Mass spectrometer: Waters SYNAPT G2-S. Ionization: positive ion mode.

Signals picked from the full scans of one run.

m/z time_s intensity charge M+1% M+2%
139.980 281 1.4e2 - - -
133.082 281 1.3e2 - - -
223.904 281 1.2e2 - - -
207.986 281 1.1e2 - - -
195.927 281 1.1e2 - - -
181.984 281 2.3e2 - - -
145.035 281 1.3e2 - - -
132.002 281 1.1e2 - - -
347.811 282 1.2e2 - - -
182.962 282 2.3e2 - - -
145.929 282 2.2e2 - - -
138.964 283 2.9e2 - - -
187.924 283 1.9e2 - - -
413.259 283 1.6e2 - - -
263.861 283 1.3e2 - - -
181.924 283 1.3e2 - - -
347.819 283 2.4e2 - - -
217.858 283 2.2e2 - - -
202.894 283 1.2e2 - - -
250.117 283 1.2e2 - - -
158.002 283 8.3e1 - - -
616.647 283 7.3e1 - - -
258.882 283 3.1e2 - - -
179.990 283 2.4e2 - - -
98.969 283 2.4e2 - - -
108.960 283 4.0e2 - - -
307.858 283 2.4e2 - - -
177.127 283 1.9e2 - - -
241.103 283 1.4e2 - - -
125.106 283 1.2e2 - - -
136.930 284 5.8e2 - - -
99.969 284 2.6e2 - - -
195.118 284 2.0e2 - - -
189.936 284 1.9e2 - - -
199.180 284 1.7e2 - - -
183.112 284 1.3e2 - - -
214.915 284 4.7e2 - - -
275.886 284 1.7e2 - - -
118.085 284 1.6e2 - - -
134.941 284 1.5e2 - - -
191.142 284 1.0e2 - - -
688.140 284 7.6e1 - - -
241.881 284 6.5e2 - - -
295.835 284 2.3e2 - - -
210.930 284 2.2e2 - - -
80.945 284 1.7e2 - - -
597.669 284 1.3e2 - - -
117.959 284 1.2e2 - - -
221.894 284 8.6e1 - - -
213.888 285 2.5e2 - - -
196.908 285 2.2e2 - - -
214.918 285 1.9e2 - - -
159.058 285 1.4e2 - - -
131.970 285 9.1e1 - - -
131.929 285 3.3e2 - - -
136.061 285 4.2e2 - - -
144.080 285 2.2e2 - - -
140.961 285 2.0e2 - - -
280.868 285 1.0e2 - - -
191.939 286 6.1e2 - - -
344.583 286 2.2e2 - - -
243.884 286 1.2e2 - - -
187.093 286 1.5e2 - - -
112.050 286 1.2e2 - - -
225.909 286 1.0e2 - - -
144.981 286 1.0e2 - - -
124.956 287 1.8e2 - - -
624.628 287 1.6e2 2 77 -
184.923 287 1.4e2 - - -
207.985 287 1.0e2 - - -
94.965 289 2.8e2 - - -
241.884 289 2.6e2 - - -
135.991 289 2.3e2 - - -
138.989 289 1.4e2 - - -
161.096 289 1.3e2 - - -
149.905 289 1.1e2 - - -
70.942 289 1.0e2 - - -
128.968 289 9.7e1 - - -
191.933 289 2.6e2 - - -
165.911 289 1.9e2 - - -
95.972 289 1.8e2 - - -
151.921 289 1.8e2 - - -
790.348 289 1.6e2 - - -
616.647 289 1.4e2 - - -
279.859 289 1.4e2 - - -
233.075 289 1.2e2 - - -
273.887 289 1.1e2 - - -
605.276 289 9.2e1 - - -
137.963 289 2.9e2 - - -
344.577 290 2.9e2 - - -
261.128 290 2.6e2 - - -
152.055 290 2.5e2 - - -
217.858 290 2.3e2 - - -
145.035 290 1.9e2 - - -
177.125 290 1.7e2 - - -
234.861 290 1.5e2 - - -
150.913 290 1.5e2 - - -
186.954 290 9.5e1 - - -
141.983 290 3.1e2 - - -
182.188 290 1.8e2 - - -
